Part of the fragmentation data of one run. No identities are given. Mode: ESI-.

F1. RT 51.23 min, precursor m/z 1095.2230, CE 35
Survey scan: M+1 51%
- 486.0383=8
- 489.0527=9
- 503.1435=47
- 504.2403=19
- 588.4746=13
- 662.3754=8
- 678.2729=11
- 680.4646=9
- 729.3713=7
- 919.4572=61
- 920.3748=100
- 1007.4333=9
- 1051.0667=20
- 1052.3325=51

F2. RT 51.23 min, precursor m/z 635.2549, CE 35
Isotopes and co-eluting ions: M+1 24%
- 299.1862=11
- 491.3062=100
- 533.3092=53
- 573.2230=11
- 575.1657=3
- 593.1675=3

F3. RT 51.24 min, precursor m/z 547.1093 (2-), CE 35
- 268.4237=28
- 269.1765=95
- 270.1998=100
- 271.0727=25
- 385.1401=22
- 399.3823=40
- 414.0958=24
- 485.5443=26
- 487.2614=21
- 502.3074=37
- 528.3109=42
- 533.4178=23
- 954.2530=23
- 989.3911=19

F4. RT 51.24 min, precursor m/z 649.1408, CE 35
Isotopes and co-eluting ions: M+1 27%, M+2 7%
- 299.2162=18
- 469.4309=17
- 471.3657=57
- 472.2919=95
- 473.4792=100
- 487.4312=64
- 589.1696=73
- 603.2220=35
- 605.6447=40
- 607.1186=49
- 613.3653=19
- 616.0466=91
- 630.3211=90
- 631.3126=28

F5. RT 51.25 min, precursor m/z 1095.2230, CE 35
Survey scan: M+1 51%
- 505.3460=9
- 520.5938=8
- 589.4971=8
- 825.7700=9
- 919.3158=20
- 920.4016=100
- 921.4355=48
- 934.6232=12
- 1021.7340=8
- 1052.1072=29
- 1053.5698=7
- 1061.4563=10
- 1078.1360=13
- 1079.1537=8

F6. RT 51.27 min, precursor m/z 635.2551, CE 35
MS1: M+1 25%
- 299.0837=11
- 491.2830=100
- 533.3461=55
- 573.2521=10

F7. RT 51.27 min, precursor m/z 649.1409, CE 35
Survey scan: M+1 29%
- 471.4443=37
- 472.4147=73
- 473.3162=100
- 572.2711=12
- 588.2449=37
- 589.3353=41
- 605.1642=17
- 606.2462=23
- 607.1038=21
- 615.6169=13
- 616.4338=76
- 618.1248=31
- 630.3469=49
- 631.4442=39

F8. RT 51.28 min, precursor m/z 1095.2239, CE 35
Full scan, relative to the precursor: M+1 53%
- 506.4117=8
- 546.3180=5
- 588.0896=13
- 620.2744=9
- 777.5376=10
- 803.1061=5
- 920.3363=100
- 921.4932=67
- 949.0231=9
- 1036.3933=22
- 1052.5461=41
- 1053.2676=18
- 1054.3096=6
- 1060.4561=15

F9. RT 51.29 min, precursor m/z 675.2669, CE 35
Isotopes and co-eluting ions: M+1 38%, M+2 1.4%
- 599.3183=55
- 643.1851=100

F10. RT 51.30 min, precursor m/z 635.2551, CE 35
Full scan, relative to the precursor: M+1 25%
- 284.0724=3
- 299.0809=14
- 491.2525=100
- 533.2879=57
- 573.2919=13
- 575.1358=5
- 593.1276=3

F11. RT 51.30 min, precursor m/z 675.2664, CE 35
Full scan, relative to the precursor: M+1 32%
- 599.3145=57
- 643.1757=100

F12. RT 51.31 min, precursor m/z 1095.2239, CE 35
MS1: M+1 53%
- 602.3780=7
- 619.2518=6
- 692.3560=11
- 728.7508=11
- 918.2874=6
- 920.3988=60
- 921.5035=100
- 957.6367=8
- 1048.2281=14
- 1052.4048=11
- 1053.1797=23
- 1054.6112=7
- 1065.2966=9
- 1078.4487=11

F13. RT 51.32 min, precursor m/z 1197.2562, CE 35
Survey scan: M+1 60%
- 459.2924=30
- 563.3041=24
- 605.4320=39
- 614.2794=7
- 867.3857=12
- 926.7101=46
- 961.5437=18
- 1015.6290=51
- 1021.5676=100
- 1123.1750=20
- 1139.5426=18
- 1153.4448=23
- 1179.4863=50

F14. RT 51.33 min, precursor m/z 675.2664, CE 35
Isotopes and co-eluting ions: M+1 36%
- 599.2814=58
- 643.2205=100

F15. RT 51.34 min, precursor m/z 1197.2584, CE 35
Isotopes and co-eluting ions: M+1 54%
- 631.6116=51
- 633.2340=64
- 803.3906=100
- 1120.8511=80

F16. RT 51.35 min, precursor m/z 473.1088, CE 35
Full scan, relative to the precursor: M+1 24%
- 268.0573=36
- 269.0742=100
- 311.0888=7
- 413.1550=38

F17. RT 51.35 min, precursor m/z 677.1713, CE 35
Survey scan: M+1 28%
- 300.2137=3
- 599.1279=4
- 601.1686=42
- 602.4176=6
- 617.9578=20
- 633.1909=3
- 634.2109=24
- 636.1694=9
- 645.2062=100
- 646.3853=8
- 659.2762=10
- 660.6463=4

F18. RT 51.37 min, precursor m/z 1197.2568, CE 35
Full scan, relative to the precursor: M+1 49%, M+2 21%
- 563.2309=31
- 607.0396=29
- 631.4221=50
- 687.1278=49
- 927.8545=23
- 993.2384=26
- 1007.2584=17
- 1152.2891=41
- 1153.3522=100
- 1179.4218=82

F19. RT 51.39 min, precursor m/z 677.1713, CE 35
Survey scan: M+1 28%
- 300.1553=5
- 600.2205=6
- 601.2843=38
- 602.3261=10
- 617.2510=11
- 618.2247=28
- 633.1738=13
- 634.2183=100
- 635.2823=5
- 636.2298=12
- 645.1727=96
- 646.2021=15
- 659.4173=4

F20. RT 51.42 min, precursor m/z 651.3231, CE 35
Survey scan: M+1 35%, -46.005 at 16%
- 457.4840=4
- 475.3738=100
- 589.2819=14
- 607.2194=7
- 633.4311=17

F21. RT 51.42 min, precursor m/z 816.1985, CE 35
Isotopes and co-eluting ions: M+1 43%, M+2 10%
- 285.0946=5
- 485.1465=6
- 515.3602=4
- 605.2668=11
- 771.6329=25
- 772.2461=100
- 797.1538=5

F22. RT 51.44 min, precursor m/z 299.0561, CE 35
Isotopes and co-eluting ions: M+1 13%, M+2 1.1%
- 284.0598=100

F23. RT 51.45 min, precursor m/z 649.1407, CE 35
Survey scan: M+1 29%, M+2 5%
- 472.3007=20
- 473.2977=100
- 474.2597=17
- 504.3515=8
- 505.3291=15
- 547.2318=8
- 587.1514=11
- 588.8895=17
- 590.3414=19
- 605.2064=16
- 607.3490=8
- 609.2270=7
- 631.3458=60
- 632.4085=41

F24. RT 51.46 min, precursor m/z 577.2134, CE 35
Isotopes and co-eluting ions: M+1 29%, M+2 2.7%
- 241.1265=7
- 299.1844=10
- 301.1280=15
- 355.3391=8
- 372.8174=4
- 445.1365=6
- 475.0792=9
- 516.7974=13
- 517.4007=56
- 531.2582=4
- 533.3625=90
- 535.2439=100
- 558.3857=18
- 559.2365=9

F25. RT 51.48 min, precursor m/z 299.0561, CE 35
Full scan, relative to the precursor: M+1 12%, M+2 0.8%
- 284.0459=100

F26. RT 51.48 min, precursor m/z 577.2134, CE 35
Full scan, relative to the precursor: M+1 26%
- 241.1975=10
- 299.0203=11
- 301.0801=12
- 355.3581=21
- 417.1586=7
- 475.1474=10
- 516.7225=10
- 517.4151=80
- 531.3804=13
- 533.3336=100
- 534.4192=11
- 535.3000=89
- 558.2867=10
- 559.3594=18

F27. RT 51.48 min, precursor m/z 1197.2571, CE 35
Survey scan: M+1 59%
- 475.3566=14
- 502.9418=29
- 562.7297=19
- 606.3413=46
- 698.4755=48
- 826.2709=14
- 865.1211=21
- 908.7109=18
- 1021.3898=36
- 1110.5830=25
- 1138.5178=15
- 1155.1581=15
- 1162.7141=14
- 1179.4119=100

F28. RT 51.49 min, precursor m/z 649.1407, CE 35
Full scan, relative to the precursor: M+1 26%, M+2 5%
- 471.2827=13
- 472.1900=12
- 473.3493=100
- 474.3964=13
- 487.2505=9
- 505.3505=9
- 587.2090=20
- 589.2227=7
- 590.2716=11
- 605.2603=13
- 607.3336=7
- 613.3768=7
- 631.3039=97
- 632.4122=16

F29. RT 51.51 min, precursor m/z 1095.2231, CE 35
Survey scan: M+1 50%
- 450.7680=6
- 473.5768=23
- 483.0413=16
- 545.2510=59
- 587.3622=20
- 605.3065=24
- 619.5205=12
- 628.7534=6
- 801.6447=11
- 919.2845=100
- 1053.2363=5
- 1077.6425=19

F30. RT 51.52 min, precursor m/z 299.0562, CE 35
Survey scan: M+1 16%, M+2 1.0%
- 284.0424=100

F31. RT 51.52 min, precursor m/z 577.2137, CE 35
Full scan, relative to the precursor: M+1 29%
- 299.2340=6
- 301.0150=12
- 327.2155=5
- 355.2559=10
- 373.3718=13
- 411.2375=6
- 517.3428=100
- 531.4387=9
- 533.3094=61
- 534.7383=10
- 535.4465=95
- 547.1815=9
- 558.2057=21
- 559.3762=11

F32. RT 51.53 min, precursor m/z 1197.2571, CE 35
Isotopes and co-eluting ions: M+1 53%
- 387.9150=47
- 545.0421=55
- 546.2698=45
- 564.2180=76
- 577.6774=100
- 605.0153=40
- 606.1088=47
- 616.3241=40
- 825.8330=48
- 1022.4111=61
- 1034.5514=39
- 1088.1873=55
- 1154.2017=100
- 1180.4321=42

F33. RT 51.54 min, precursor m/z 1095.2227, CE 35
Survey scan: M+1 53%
- 416.9308=5
- 545.1763=13
- 661.4640=5
- 761.1396=4
- 778.3282=6
- 918.8203=17
- 919.4915=100
- 962.6724=8
- 1033.6948=7
- 1051.7236=22
- 1071.6890=7
- 1077.5935=8

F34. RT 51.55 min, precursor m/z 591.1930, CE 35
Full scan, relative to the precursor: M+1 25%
- 296.0780=9
- 297.2358=6
- 413.4470=5
- 415.2697=81
- 445.3005=100
- 453.0398=10
- 457.0813=4
- 461.3865=5
- 531.2722=14
- 545.1791=5
- 547.4174=6
- 572.5549=6
- 573.3892=9
- 574.5075=9

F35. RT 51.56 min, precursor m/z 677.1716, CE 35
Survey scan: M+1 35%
- 591.1840=4
- 617.1685=10
- 633.1880=100
- 635.2564=5
- 644.2256=5

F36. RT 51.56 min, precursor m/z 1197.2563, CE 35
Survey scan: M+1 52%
- 502.2151=28
- 503.5299=93
- 547.6161=28
- 578.9167=40
- 638.2240=33
- 650.4685=26
- 914.9272=89
- 928.1886=38
- 1022.0143=45
- 1039.6951=24
- 1050.5974=44
- 1154.4260=42
- 1180.4280=100

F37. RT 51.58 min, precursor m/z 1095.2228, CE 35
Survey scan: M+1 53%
- 399.3837=3
- 489.3331=4
- 505.3484=7
- 509.3127=6
- 545.1152=6
- 563.2762=5
- 587.2479=6
- 647.3022=4
- 919.3805=100
- 1007.4646=3
- 1034.6870=9
- 1051.4258=25
- 1052.4790=12
- 1053.6218=39

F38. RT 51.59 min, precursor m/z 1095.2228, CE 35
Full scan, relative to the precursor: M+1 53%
- 444.0304=14
- 502.9127=28
- 503.9341=29
- 545.0724=18
- 546.8829=49
- 548.0012=48
- 834.6951=16
- 919.3468=100
- 920.3846=62
- 962.3684=22
- 964.2875=17
- 1051.3409=39
- 1052.5576=29
- 1078.4197=36

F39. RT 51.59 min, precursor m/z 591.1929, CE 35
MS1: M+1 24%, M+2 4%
- 269.9510=6
- 301.1461=7
- 396.0712=5
- 397.4018=7
- 415.3123=84
- 427.3439=16
- 445.2004=100
- 529.4501=20
- 531.2256=4
- 547.0678=14
- 549.2815=15
- 559.9300=4
- 568.6150=10
- 573.2328=29

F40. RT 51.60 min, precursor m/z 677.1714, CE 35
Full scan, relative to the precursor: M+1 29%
- 591.2098=3
- 617.1782=5
- 633.2238=100

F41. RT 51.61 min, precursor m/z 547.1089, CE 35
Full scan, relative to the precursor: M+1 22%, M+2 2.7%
- 199.1256=10
- 241.1078=9
- 253.0741=57
- 295.1933=9
- 299.0838=77
- 325.2327=6
- 385.1571=3
- 487.2470=3
- 502.9572=100

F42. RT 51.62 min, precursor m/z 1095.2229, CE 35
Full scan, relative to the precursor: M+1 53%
- 504.1187=12
- 546.9707=13
- 548.1154=26
- 594.4977=8
- 919.3275=74
- 920.5038=100
- 928.0642=11
- 958.1475=8
- 1034.2430=20
- 1036.5270=7
- 1051.4370=67
- 1052.5377=12
- 1077.5231=20
- 1078.3939=9

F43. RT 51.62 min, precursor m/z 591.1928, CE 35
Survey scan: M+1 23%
- 297.1257=5
- 415.2653=75
- 427.2610=9
- 444.7526=11
- 445.3536=100
- 453.1100=13
- 480.9570=3
- 505.4183=4
- 529.4064=10
- 531.3016=12
- 547.2911=11
- 549.4916=3
- 560.0027=4
- 573.1684=21

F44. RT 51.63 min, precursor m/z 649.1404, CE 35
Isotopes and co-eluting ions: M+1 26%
- 471.3353=28
- 472.2327=100
- 473.4219=26
- 503.2500=7
- 586.1771=14
- 588.2190=21
- 589.2183=19
- 603.1631=6
- 604.3163=10
- 605.1732=13
- 606.1767=8
- 607.1883=13
- 630.2422=30
- 631.2070=26

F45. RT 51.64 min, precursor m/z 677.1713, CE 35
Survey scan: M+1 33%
- 591.2608=3
- 633.2310=100

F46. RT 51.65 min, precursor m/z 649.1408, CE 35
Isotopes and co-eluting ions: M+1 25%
- 471.3478=28
- 472.3105=100
- 473.2968=37
- 503.1874=10
- 562.9393=5
- 586.2462=10
- 587.2415=10
- 588.1762=22
- 589.3257=20
- 605.2725=16
- 606.0916=6
- 607.2650=21
- 630.2307=37
- 631.2409=30

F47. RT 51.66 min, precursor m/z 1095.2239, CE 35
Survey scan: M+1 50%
- 489.6681=6
- 546.7119=11
- 775.3067=6
- 832.1228=5
- 885.0789=5
- 894.2416=4
- 903.2637=4
- 919.4943=100
- 920.4579=48
- 957.5887=9
- 1006.4996=4
- 1051.3257=41
- 1052.2003=24
- 1053.5708=7

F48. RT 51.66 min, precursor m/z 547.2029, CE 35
- 199.0759=15
- 241.1480=14
- 253.1328=43
- 295.1869=6
- 299.1157=80
- 325.0938=7
- 385.1756=6
- 502.9506=100

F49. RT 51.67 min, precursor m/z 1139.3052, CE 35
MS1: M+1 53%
- 427.4492=43
- 495.1844=13
- 568.8641=25
- 597.2303=60
- 655.4493=33
- 755.1038=21
- 945.7489=15
- 1001.4119=11
- 1004.8802=11
- 1103.5084=15
- 1121.3323=100

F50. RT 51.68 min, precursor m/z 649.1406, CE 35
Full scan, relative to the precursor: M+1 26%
- 299.2571=14
- 471.3298=25
- 472.2701=100
- 473.3011=35
- 503.1985=22
- 587.4330=19
- 588.2756=25
- 589.3110=46
- 604.6556=28
- 605.3554=22
- 606.4125=14
- 607.2084=14
- 630.1546=48
- 631.1815=52

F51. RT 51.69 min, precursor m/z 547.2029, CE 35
- 199.1067=21
- 241.1169=20
- 253.1575=45
- 263.1613=3
- 295.1096=7
- 299.0715=84
- 325.2043=10
- 385.0570=7
- 427.1978=5
- 487.2923=5
- 502.4061=11
- 503.0181=100

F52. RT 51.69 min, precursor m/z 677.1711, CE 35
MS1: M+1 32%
- 592.1970=4
- 634.2108=100
- 635.1600=56

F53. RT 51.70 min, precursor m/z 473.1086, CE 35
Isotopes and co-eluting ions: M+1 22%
- 268.2181=22
- 269.1141=100
- 413.1703=17

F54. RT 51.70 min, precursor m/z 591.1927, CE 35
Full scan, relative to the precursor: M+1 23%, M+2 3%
- 266.1532=8
- 285.0730=7
- 415.3465=36
- 416.3937=77
- 428.1060=10
- 430.8104=14
- 445.1649=55
- 446.1443=100
- 529.5086=7
- 530.3937=19
- 532.2514=13
- 548.4374=11
- 573.0919=10
- 574.1471=28

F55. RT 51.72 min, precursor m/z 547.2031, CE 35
- 199.1787=17
- 241.1482=20
- 253.1473=36
- 263.1269=4
- 269.1097=8
- 295.1962=5
- 299.1638=77
- 325.1140=12
- 385.1016=7
- 487.1656=6
- 502.9758=100

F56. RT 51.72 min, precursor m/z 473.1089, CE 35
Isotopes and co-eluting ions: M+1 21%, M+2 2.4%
- 268.1090=16
- 269.0788=100
- 413.1548=16

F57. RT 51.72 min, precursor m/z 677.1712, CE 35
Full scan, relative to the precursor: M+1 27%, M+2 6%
- 503.2439=8
- 593.1105=3
- 618.8755=6
- 633.0988=6
- 634.3987=14
- 635.2897=100
- 637.3118=3
- 660.6085=4
- 661.4173=12

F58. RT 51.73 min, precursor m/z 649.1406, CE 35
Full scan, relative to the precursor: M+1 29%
- 472.4406=19
- 473.4241=86
- 474.4134=15
- 503.1514=24
- 504.0850=12
- 587.3090=31
- 589.4324=22
- 590.3405=14
- 605.2649=38
- 606.3769=26
- 608.1996=18
- 613.1588=17
- 631.2842=71
- 632.2480=100

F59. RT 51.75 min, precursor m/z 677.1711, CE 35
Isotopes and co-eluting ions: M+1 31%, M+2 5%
- 592.1547=4
- 634.1458=100
- 635.1724=68

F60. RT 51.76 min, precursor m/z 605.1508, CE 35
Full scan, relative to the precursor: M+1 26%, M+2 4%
- 268.9968=100
- 311.1102=5
- 443.1199=5
- 455.1344=3
- 473.1908=33
- 545.2891=36
- 563.1733=73

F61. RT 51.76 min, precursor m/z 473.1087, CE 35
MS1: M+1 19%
- 268.2979=24
- 269.0988=100
- 413.1422=17

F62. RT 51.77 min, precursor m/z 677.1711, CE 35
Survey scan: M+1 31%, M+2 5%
- 592.2553=3
- 633.4152=27
- 634.2144=100

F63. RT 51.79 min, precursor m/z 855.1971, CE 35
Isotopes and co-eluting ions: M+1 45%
- 453.2559=11
- 545.2714=11
- 621.2875=11
- 623.2567=16
- 670.8072=22
- 681.3556=13
- 768.3427=12
- 783.0008=12
- 794.4694=16
- 795.1954=12
- 810.9014=100
- 811.7208=32
- 836.3758=34
- 837.4113=37

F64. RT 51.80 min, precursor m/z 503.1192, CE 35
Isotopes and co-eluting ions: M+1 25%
- 283.1938=3
- 284.0833=13
- 285.0389=7
- 298.1095=15
- 299.1252=61
- 300.1373=35
- 341.0538=3
- 443.1175=16
- 444.1660=14
- 488.1594=87
- 489.1316=100

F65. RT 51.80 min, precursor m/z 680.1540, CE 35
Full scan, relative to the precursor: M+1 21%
- 341.3314=11
- 503.4559=30
- 504.4119=9
- 619.3104=20
- 620.3304=7
- 631.2938=4
- 633.4236=11
- 634.4921=16
- 635.2446=57
- 636.2617=100
- 643.3918=5
- 647.3825=8
- 661.3344=70
- 662.3868=18

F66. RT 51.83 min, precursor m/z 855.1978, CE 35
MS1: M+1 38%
- 485.2563=21
- 522.0574=18
- 545.3330=33
- 591.1584=28
- 623.1353=29
- 681.2580=32
- 699.2455=36
- 757.4000=23
- 766.5826=23
- 810.4136=30
- 811.2441=100
- 812.3078=24
- 836.3531=22
- 837.2246=26

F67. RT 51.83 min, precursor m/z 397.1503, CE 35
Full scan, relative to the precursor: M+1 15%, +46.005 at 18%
- 145.0962=4
- 177.8873=3
- 192.7953=3
- 216.9371=4
- 235.2708=100
- 267.0300=10
- 309.0732=8
- 337.1797=11
- 351.9303=19
- 353.1649=15
- 369.1967=4
- 377.1935=5
- 378.3932=11
- 379.3779=34

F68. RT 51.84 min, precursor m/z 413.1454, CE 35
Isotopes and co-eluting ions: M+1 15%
- 179.0450=7
- 194.0188=14
- 209.1102=100
- 268.0902=13
- 269.2721=6
- 335.1971=4

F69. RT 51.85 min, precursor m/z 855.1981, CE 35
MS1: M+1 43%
- 563.1217=22
- 565.3053=14
- 591.2476=42
- 651.2502=11
- 667.4368=15
- 679.4329=12
- 681.2182=49
- 699.4142=33
- 757.1190=18
- 793.4765=12
- 810.5196=30
- 811.3228=100
- 836.7056=41
- 837.4974=23

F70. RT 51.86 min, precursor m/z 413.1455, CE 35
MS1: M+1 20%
- 179.0888=7
- 194.0960=17
- 209.0235=100

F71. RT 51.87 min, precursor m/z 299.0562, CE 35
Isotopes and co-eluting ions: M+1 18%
- 284.0422=100

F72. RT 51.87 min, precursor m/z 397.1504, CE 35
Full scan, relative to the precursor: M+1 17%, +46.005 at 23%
- 193.0202=9
- 235.1595=100
- 259.1991=12
- 269.3295=7
- 283.2434=10
- 319.1917=12
- 323.1204=15
- 336.8616=6
- 352.4333=9
- 353.1958=23
- 369.1880=8
- 379.3263=15
- 382.0799=21
- 395.2134=7

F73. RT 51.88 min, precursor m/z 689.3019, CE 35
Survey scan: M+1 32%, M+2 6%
- 337.2133=3
- 526.4328=8
- 589.2836=100

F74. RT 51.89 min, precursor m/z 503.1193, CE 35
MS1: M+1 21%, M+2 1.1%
- 284.1217=8
- 297.0613=3
- 298.2704=16
- 299.1201=39
- 443.1531=13
- 488.1971=100
- 489.1186=4

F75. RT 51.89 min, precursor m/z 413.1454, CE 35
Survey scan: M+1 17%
- 179.0799=7
- 194.0221=17
- 209.0278=100

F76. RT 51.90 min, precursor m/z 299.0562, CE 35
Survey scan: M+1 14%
- 284.0166=100

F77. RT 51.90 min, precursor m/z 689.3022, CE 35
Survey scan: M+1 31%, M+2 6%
- 526.4445=7
- 589.2648=100

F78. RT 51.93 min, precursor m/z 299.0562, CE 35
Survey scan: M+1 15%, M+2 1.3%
- 284.0585=100

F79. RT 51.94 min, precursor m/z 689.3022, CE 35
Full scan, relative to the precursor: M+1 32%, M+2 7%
- 337.1935=4
- 526.3327=9
- 589.3071=100

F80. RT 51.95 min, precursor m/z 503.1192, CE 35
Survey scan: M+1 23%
- 284.1636=9
- 298.0805=12
- 299.1303=40
- 443.1898=14
- 488.2029=100

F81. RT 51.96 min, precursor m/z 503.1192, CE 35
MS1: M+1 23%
- 283.0728=3
- 284.1312=11
- 285.2102=6
- 298.1628=14
- 299.1681=43
- 300.1237=26
- 443.2052=11
- 444.2390=15
- 488.2392=69
- 489.1580=100

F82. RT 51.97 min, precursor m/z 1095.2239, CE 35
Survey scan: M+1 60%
- 428.2716=13
- 490.2193=13
- 505.2633=7
- 563.0236=7
- 744.5739=11
- 896.0857=7
- 916.9828=10
- 918.6965=23
- 919.5364=100
- 1036.6084=15
- 1050.5106=18
- 1051.3750=24
- 1053.2861=9
- 1076.2788=7

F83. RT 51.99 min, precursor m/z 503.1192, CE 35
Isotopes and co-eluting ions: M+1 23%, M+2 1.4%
- 283.1425=3
- 284.1200=12
- 285.1235=4
- 298.1763=17
- 299.1565=51
- 300.2136=17
- 341.1483=3
- 443.1730=15
- 444.2312=11
- 488.1435=100
- 489.1277=77

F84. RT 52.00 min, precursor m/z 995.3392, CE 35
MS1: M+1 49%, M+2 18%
- 505.3896=75
- 545.2932=14
- 563.3373=55
- 586.9610=20
- 606.3608=11
- 629.3745=27
- 685.6974=30
- 723.1138=51
- 817.4821=18
- 819.3949=47
- 831.7202=13
- 833.6260=43
- 872.1089=16
- 977.4532=100

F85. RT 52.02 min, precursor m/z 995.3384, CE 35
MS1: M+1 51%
- 451.8423=71
- 565.0865=60
- 586.9825=85
- 625.3088=30
- 715.4160=33
- 801.4100=44
- 819.1483=56
- 819.7969=100
- 849.3584=44
- 931.9230=69
- 950.8176=55
- 976.0833=41

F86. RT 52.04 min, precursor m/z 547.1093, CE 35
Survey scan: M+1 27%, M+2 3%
- 253.1350=33
- 269.0538=42
- 270.1838=10
- 299.0927=33
- 387.0839=11
- 415.1115=20
- 442.2048=12
- 443.0864=19
- 471.1539=56
- 500.0853=31
- 501.1420=100
- 502.2380=36
- 503.0579=47
- 529.3531=7

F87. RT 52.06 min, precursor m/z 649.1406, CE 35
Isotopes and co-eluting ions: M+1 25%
- 472.3707=21
- 473.3935=52
- 481.2300=9
- 503.1805=18
- 587.3018=23
- 588.2656=74
- 589.2559=100
- 604.2808=13
- 605.2609=74
- 606.2309=38
- 607.2479=55
- 613.0889=13
- 630.3999=41
- 631.2369=75

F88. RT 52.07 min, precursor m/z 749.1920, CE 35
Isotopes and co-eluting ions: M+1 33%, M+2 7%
- 300.1220=11
- 537.2770=4
- 605.1961=4
- 647.0913=12
- 661.1555=39
- 687.1910=13
- 701.1254=8
- 702.0829=6
- 703.0134=17
- 704.3862=17
- 705.1562=100
- 719.1038=5
- 730.1572=5
- 731.2794=12

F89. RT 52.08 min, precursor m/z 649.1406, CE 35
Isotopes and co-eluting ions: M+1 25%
- 455.3211=14
- 473.2836=100
- 474.3354=49
- 504.1201=13
- 588.1425=20
- 589.4726=42
- 590.3096=68
- 603.2940=14
- 605.3254=23
- 606.3414=40
- 608.3415=19
- 614.3762=12
- 631.2038=79
- 632.3992=81

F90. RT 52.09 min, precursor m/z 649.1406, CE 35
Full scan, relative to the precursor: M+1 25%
- 472.4572=10
- 473.3493=31
- 503.2059=15
- 586.5447=6
- 587.2366=21
- 588.2285=83
- 589.2778=100
- 604.3545=10
- 605.4338=23
- 606.3877=41
- 607.2093=40
- 613.3096=7
- 630.4683=27
- 631.3234=28

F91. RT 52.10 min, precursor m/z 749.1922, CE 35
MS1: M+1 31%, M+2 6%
- 300.0983=5
- 587.2499=5
- 647.2299=10
- 661.0809=27
- 687.2086=9
- 703.0233=5
- 705.0396=100
- 731.2310=5

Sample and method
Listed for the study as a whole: Petroselinum crispum, blank sample
Instrument: LTQ-FT (Thermo Fisher Scientific)
Run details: cultivar: Paramount; treatment: greenhouse grown; organism: Petroselinum crispum; tissue: shoot
Study: LC-MS analysis of parsley
